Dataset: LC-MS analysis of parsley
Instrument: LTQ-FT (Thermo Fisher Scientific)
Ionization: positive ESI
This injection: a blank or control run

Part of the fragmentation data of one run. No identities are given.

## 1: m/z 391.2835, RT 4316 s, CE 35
|mz|Relative|
|:-:|:-:|
|148.9302|999|
|149.8444|773|
|374.2464|413|
|166.9845|261|
|279.2789|219|
|280.0148|217|
|375.0492|114|
|342.8803|83|
|168.0873|83|
|208.7521|64|
|361.1014|63|
|281.1615|56|
|131.1570|45|
|334.4042|41|
|163.0846|41|

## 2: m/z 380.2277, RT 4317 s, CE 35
|mz|Relative|
|:-:|:-:|
|362.3501|999|
|363.2871|205|
|361.7362|102|
|309.7211|73|
|199.1283|69|
|352.0701|67|
|200.0940|65|
|320.1998|56|
|231.9425|51|
|297.9604|50|
|214.9859|49|
|192.9696|48|
|209.2045|44|

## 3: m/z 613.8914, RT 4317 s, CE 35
|mz|Relative|
|:-:|:-:|
|539.4786|999|
|553.4711|469|
|383.3966|461|
|570.4711|432|
|484.0757|361|
|425.2109|347|
|596.6111|344|
|426.0193|342|
|455.2978|340|
|453.3427|318|
|293.1537|292|
|581.7836|272|
|367.2485|267|
|595.6938|253|
|496.7490|251|
|384.8925|243|
|564.9171|242|
|511.1885|239|
|499.4502|233|
|513.5270|226|
|567.8787|214|
|411.3803|210|
|250.9769|209|
|221.0726|197|
|505.0183|196|
|395.4579|192|
|522.3351|185|
|353.2504|179|
|280.8822|172|
|471.5142|167|
|277.0712|158|
|462.1536|157|
|278.9588|151|
|495.4236|144|
|381.1575|144|
|291.0129|138|

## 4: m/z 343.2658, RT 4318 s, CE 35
|mz|Relative|
|:-:|:-:|
|325.2164|999|
|307.1884|41|

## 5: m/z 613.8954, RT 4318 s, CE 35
|mz|Relative|
|:-:|:-:|
|595.3667|999|
|483.4354|891|
|568.4719|833|
|467.0547|815|
|381.4037|736|
|524.3624|733|
|355.2789|592|
|295.1655|574|
|596.4975|574|
|372.1824|517|
|515.9296|514|
|553.4543|496|
|235.1262|463|
|567.6290|460|
|537.1979|451|
|283.3152|445|
|399.3235|407|
|223.1823|395|
|367.0554|394|
|450.3433|380|
|555.4805|340|
|554.1632|306|
|511.7872|298|
|282.3251|282|
|293.9099|281|
|577.4667|280|
|556.6049|252|
|415.1342|252|
|406.3250|230|
|424.9332|229|
|299.7584|218|
|297.0126|218|
|383.3062|217|
|536.3591|215|
|329.0145|205|
|566.6448|205|

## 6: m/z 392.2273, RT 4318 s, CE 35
|mz|Relative|
|:-:|:-:|
|148.9584|999|
|374.0678|803|
|149.9211|341|
|166.9375|176|
|261.1691|149|
|346.4102|128|
|266.1471|118|
|279.9039|114|
|260.1948|112|
|261.9952|108|
|278.9539|106|
|375.0121|100|
|325.0169|95|
|168.0367|90|
|343.3788|87|
|276.2894|84|
|153.0015|81|
|127.0868|68|
|236.7288|66|
|357.2054|65|
|331.1620|65|
|304.2745|61|
|316.2054|61|
|356.0833|60|
|312.9111|57|
|347.0384|45|
|294.0248|41|

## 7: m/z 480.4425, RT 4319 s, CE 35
|mz|Relative|
|:-:|:-:|
|462.2230|999|
|463.3221|493|
|438.8807|388|
|420.3117|345|
|295.3476|310|
|350.2824|306|
|405.9884|126|
|422.4382|124|
|391.0631|119|
|445.1847|118|
|337.2051|115|
|390.0803|113|
|444.0987|108|
|151.8978|104|
|187.1228|96|
|393.3655|87|
|223.1517|80|
|324.3013|79|
|339.1379|76|
|449.3616|76|
|399.3062|73|
|447.1169|72|
|266.1862|70|
|410.1181|66|
|291.2400|66|
|200.9951|53|
|268.3373|53|
|429.1645|53|
|290.1227|49|
|307.9695|49|
|427.9068|46|
|359.6843|46|
|215.0123|45|
|165.1589|42|
|342.2976|42|
|236.0498|42|

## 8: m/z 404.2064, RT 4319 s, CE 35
|mz|Relative|
|:-:|:-:|
|387.0131|999|
|386.3280|399|
|337.1860|229|
|355.1981|175|
|341.1363|160|
|369.4498|122|
|387.6615|120|
|385.3240|111|
|368.2930|91|
|225.1514|84|
|344.3197|71|
|318.2422|66|
|358.9611|65|
|323.2913|65|
|266.8342|60|
|353.2545|58|
|320.2530|55|
|327.2422|49|
|317.0520|49|
|363.0810|48|
|195.0904|46|
|122.9714|40|
|196.9786|40|

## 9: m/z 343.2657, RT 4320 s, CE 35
|mz|Relative|
|:-:|:-:|
|325.1671|999|

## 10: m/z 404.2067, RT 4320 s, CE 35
|mz|Relative|
|:-:|:-:|
|387.1082|999|
|355.0780|468|
|385.9883|328|
|154.9513|92|
|337.3566|80|
|341.1282|59|
|122.9646|57|
|159.1049|54|
|368.2486|53|
|359.8028|51|
|345.2693|44|

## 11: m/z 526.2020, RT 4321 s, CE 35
|mz|Relative|
|:-:|:-:|
|479.8521|999|
|319.3361|908|
|406.1556|880|
|509.1796|877|
|381.2921|854|
|508.1532|846|
|490.6687|761|
|420.3674|679|
|473.1047|670|
|452.5150|607|
|467.4625|559|
|466.5015|557|
|395.9790|522|
|477.9043|518|
|415.2946|497|
|491.3417|468|
|463.1753|463|
|412.5068|450|
|507.4667|430|
|335.1337|399|
|468.3187|396|
|295.1695|384|
|395.3694|381|
|444.9210|369|
|437.8851|352|
|327.1801|337|
|222.1785|334|
|439.4965|308|
|158.0864|305|
|334.0540|304|
|489.9907|293|
|399.2037|289|
|351.3953|276|
|413.4243|241|
|393.0866|241|
|235.1236|241|

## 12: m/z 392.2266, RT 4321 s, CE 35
|mz|Relative|
|:-:|:-:|
|148.9701|999|
|150.0547|478|
|374.1698|379|
|375.1404|372|
|280.1267|260|
|356.9988|146|
|166.8960|130|
|356.1979|122|
|304.3115|103|
|334.0056|99|
|351.1159|90|
|167.9951|90|
|373.1737|88|
|279.2517|83|
|334.8359|83|
|122.9928|82|
|346.3091|81|
|347.2980|75|
|333.1569|60|
|363.6890|56|
|342.9892|53|
|140.1481|53|
|316.2037|51|
|159.1167|50|
|113.8435|49|
|298.3413|44|
|319.0371|44|

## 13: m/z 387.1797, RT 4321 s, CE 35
|mz|Relative|
|:-:|:-:|
|369.3659|999|
|281.0969|691|
|118.8785|532|
|255.2179|496|
|341.1707|420|
|262.9933|417|
|284.2324|362|
|126.8901|350|
|368.4563|303|
|265.2529|215|
|370.1927|172|
|245.0105|158|
|195.1565|156|
|325.3645|156|
|285.3326|147|
|181.1543|145|
|342.9251|145|
|311.1981|129|
|201.0821|120|
|327.2782|111|
|134.9086|105|
|352.4278|105|
|183.1711|90|
|145.1302|65|
|226.0700|65|
|178.9857|62|
|350.3484|56|
|326.2433|50|
|357.1899|49|
|342.1768|47|
|315.0240|44|
|233.0811|43|
|271.0690|41|
|275.1815|40|

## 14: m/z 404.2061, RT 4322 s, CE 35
|mz|Relative|
|:-:|:-:|
|387.2005|999|
|368.9431|108|
|355.1299|93|
|341.2978|77|
|337.0266|45|
|373.2861|40|

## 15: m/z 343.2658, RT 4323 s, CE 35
|mz|Relative|
|:-:|:-:|
|325.2846|999|

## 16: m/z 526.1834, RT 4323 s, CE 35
|mz|Relative|
|:-:|:-:|
|508.3025|999|
|253.0991|339|
|507.0628|294|
|295.2664|250|
|509.3973|185|
|368.1902|159|
|279.2768|148|
|467.5082|148|
|209.2427|138|
|236.2379|118|
|237.1027|114|
|204.1592|105|
|326.3331|103|
|337.0947|103|
|491.1041|98|
|340.9781|95|
|404.1143|91|
|329.2243|88|
|421.1915|84|
|180.9139|83|
|351.4099|76|
|321.3137|76|
|194.1390|76|
|465.3508|76|
|365.3305|76|
|450.1148|65|
|380.0541|64|
|356.3885|61|
|370.1433|60|
|267.1368|55|
|293.2457|54|
|300.2026|54|
|297.2109|54|
|426.1425|51|
|191.1826|50|
|411.4374|50|

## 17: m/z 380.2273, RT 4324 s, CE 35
|mz|Relative|
|:-:|:-:|
|362.3426|999|
|363.2866|321|
|352.1762|234|
|268.2637|183|
|336.3489|133|
|371.0309|112|
|110.8909|110|
|318.0092|106|
|334.3250|102|
|222.0958|94|
|347.3214|90|
|371.8937|86|
|316.7841|83|
|308.1281|75|
|325.8620|66|
|224.1652|61|
|344.7285|59|
|350.2042|56|
|254.2245|53|
|199.1004|53|
|262.3076|50|
|141.0264|48|
|328.3788|48|
|307.2577|45|
|261.1285|45|
|348.9088|42|
|207.1408|42|

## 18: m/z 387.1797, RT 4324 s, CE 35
|mz|Relative|
|:-:|:-:|
|281.1436|999|
|262.9235|685|
|118.9685|552|
|369.3035|467|
|127.0241|448|
|233.0459|361|
|368.6637|351|
|145.0405|296|
|265.0213|252|
|223.1497|221|
|134.9698|141|
|341.2169|133|
|137.0660|132|
|370.1222|131|
|197.0985|129|
|157.0368|129|
|245.0925|127|
|255.3074|122|
|345.1661|107|
|350.9075|95|
|203.0794|90|
|314.3008|87|
|249.0711|84|
|284.2977|67|
|357.2755|63|
|378.4465|57|
|271.1413|54|
|230.8909|46|
|149.1071|46|
|183.1600|43|

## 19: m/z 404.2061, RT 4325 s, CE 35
|mz|Relative|
|:-:|:-:|
|387.6563|999|
|388.3027|747|
|370.2731|136|
|251.1613|116|
|347.3060|73|
|219.0329|61|
|354.8965|58|
|341.0323|51|
|147.0979|47|
|355.9019|45|
|317.1766|43|
|281.2603|42|

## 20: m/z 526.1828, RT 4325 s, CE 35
|mz|Relative|
|:-:|:-:|
|508.4351|999|
|491.2529|394|
|440.4212|379|
|480.1188|346|
|336.2025|337|
|438.2048|323|
|463.4626|247|
|368.2296|246|
|466.9445|199|
|378.3278|194|
|254.2834|165|
|281.0211|161|
|323.2578|156|
|452.4960|147|
|263.3224|137|
|303.9624|135|
|413.1708|132|
|225.2717|130|
|239.2138|125|
|295.3403|117|
|465.1976|116|
|318.0888|116|
|423.0571|111|
|441.1674|109|
|311.3281|108|
|451.4442|106|
|252.2301|99|
|422.1136|95|
|410.9359|91|
|325.3875|86|
|366.7448|82|
|389.3590|81|
|490.3643|81|
|502.6656|80|
|285.8939|77|
|365.0359|76|

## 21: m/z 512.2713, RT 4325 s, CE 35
|mz|Relative|
|:-:|:-:|
|494.3790|999|
|441.2568|588|
|466.1855|340|
|493.7515|321|
|381.3409|281|
|495.4257|241|
|215.2492|235|
|345.0237|199|
|509.2943|179|
|426.4813|137|
|414.6588|131|
|449.1537|106|
|477.5505|105|
|467.0200|105|
|255.1737|100|
|396.0880|99|
|283.3487|95|
|157.1501|90|
|367.2537|89|
|458.3883|84|
|365.0044|80|
|197.2502|79|
|382.2728|79|
|419.3372|79|
|392.0852|74|
|337.0487|74|
|226.9469|74|
|246.1802|64|
|353.2621|64|
|451.4333|64|
|231.1172|59|
|210.2634|53|
|309.2793|53|
|480.8955|48|

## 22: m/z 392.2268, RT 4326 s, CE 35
|mz|Relative|
|:-:|:-:|
|148.9635|999|
|374.1023|476|
|150.0082|446|
|167.0786|271|
|279.2856|240|
|261.2933|230|
|342.3398|201|
|294.1932|168|
|375.1866|153|
|334.0662|98|
|280.1171|96|
|351.0620|90|
|168.0484|72|
|124.8303|68|
|304.3327|67|
|137.1330|66|
|343.3441|64|
|282.9375|59|
|346.1812|58|
|312.0987|54|
|356.2112|53|
|356.8347|52|
|123.0898|48|
|220.1124|46|

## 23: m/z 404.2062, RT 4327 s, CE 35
|mz|Relative|
|:-:|:-:|
|388.2245|999|
|347.3171|114|
|369.9469|95|
|317.1675|60|
|343.2416|49|
|359.3102|42|

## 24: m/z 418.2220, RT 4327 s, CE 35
|mz|Relative|
|:-:|:-:|
|387.1697|999|
|281.0818|69|
|369.1098|57|

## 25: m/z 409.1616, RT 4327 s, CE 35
|mz|Relative|
|:-:|:-:|
|390.3311|999|
|391.3934|584|
|289.2524|540|
|349.1255|159|
|351.1648|113|
|379.1097|91|
|293.0714|87|
|237.2247|80|
|367.9555|73|
|321.1108|64|
|372.3218|46|
|245.2793|43|
|393.0969|42|

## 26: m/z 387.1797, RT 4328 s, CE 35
|mz|Relative|
|:-:|:-:|
|282.2190|999|
|370.7521|713|
|369.7550|435|
|126.9935|424|
|371.3564|379|
|264.1796|258|
|281.0254|253|
|266.2590|240|
|263.1787|188|
|339.2815|154|
|265.1291|153|
|284.2599|134|
|246.1870|113|
|119.1427|110|
|120.0360|105|
|145.0073|104|
|353.2172|93|
|314.3404|91|
|270.0948|91|
|233.0159|86|
|357.3453|84|
|234.1716|83|
|254.8398|83|
|136.9897|83|
|332.2977|79|
|164.9323|79|
|123.0967|74|
|378.8692|74|
|193.1173|69|
|309.2306|66|
|324.8206|62|
|258.0531|61|
|196.1284|58|
|354.0514|56|
|245.0988|54|
|333.2970|51|

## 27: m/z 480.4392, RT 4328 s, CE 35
|mz|Relative|
|:-:|:-:|
|463.1242|999|
|462.2939|986|
|372.3773|383|
|444.4086|365|
|434.6634|357|
|433.7966|350|
|445.1551|340|
|439.1794|292|
|424.2579|277|
|437.3151|264|
|266.0765|257|
|212.7574|253|
|159.0300|250|
|473.8764|228|
|377.0335|222|
|291.1501|216|
|334.1708|208|
|330.2444|207|
|280.1487|194|
|338.0278|180|
|442.3808|180|
|285.0959|173|
|390.3510|165|
|281.1357|164|
|430.7488|145|
|476.5289|143|
|336.0526|138|
|421.1624|130|
|364.2034|130|
|188.0883|129|
|224.1166|123|
|251.9214|122|
|422.8524|121|
|422.1428|117|
|352.9604|115|
|340.0638|109|

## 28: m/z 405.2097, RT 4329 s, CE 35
|mz|Relative|
|:-:|:-:|
|388.0923|999|
|387.4202|256|
|317.1277|41|

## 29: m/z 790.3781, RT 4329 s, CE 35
|mz|Relative|
|:-:|:-:|
|772.3449|999|
|512.1227|511|
|489.6761|453|
|716.2823|446|
|409.4033|443|
|338.0060|391|
|526.8990|377|
|540.7028|360|
|433.2853|359|
|518.9662|345|
|441.3231|295|
|662.4577|262|
|455.1032|224|
|436.2435|209|
|771.3983|184|
|727.5594|141|
|732.6796|114|

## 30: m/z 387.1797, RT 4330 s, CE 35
|mz|Relative|
|:-:|:-:|
|371.1714|999|
|264.1346|962|
|282.2041|953|
|266.2252|620|
|127.0597|477|
|370.4276|459|
|118.9398|391|
|234.0247|361|
|265.1845|348|
|144.9962|337|
|245.9837|336|
|262.9091|285|
|119.9664|268|
|272.0894|231|
|177.0923|198|
|233.0512|197|
|240.0543|185|
|339.0731|176|
|311.0236|174|
|248.1279|160|
|244.8156|149|
|296.0341|137|
|134.8367|125|
|128.1130|119|
|309.2549|110|
|214.7670|106|
|185.1291|100|
|357.0489|95|
|222.9314|92|
|276.1945|88|
|329.3229|86|
|283.0831|83|
|259.3242|77|
|331.1699|74|
|237.1873|73|
|136.9440|71|
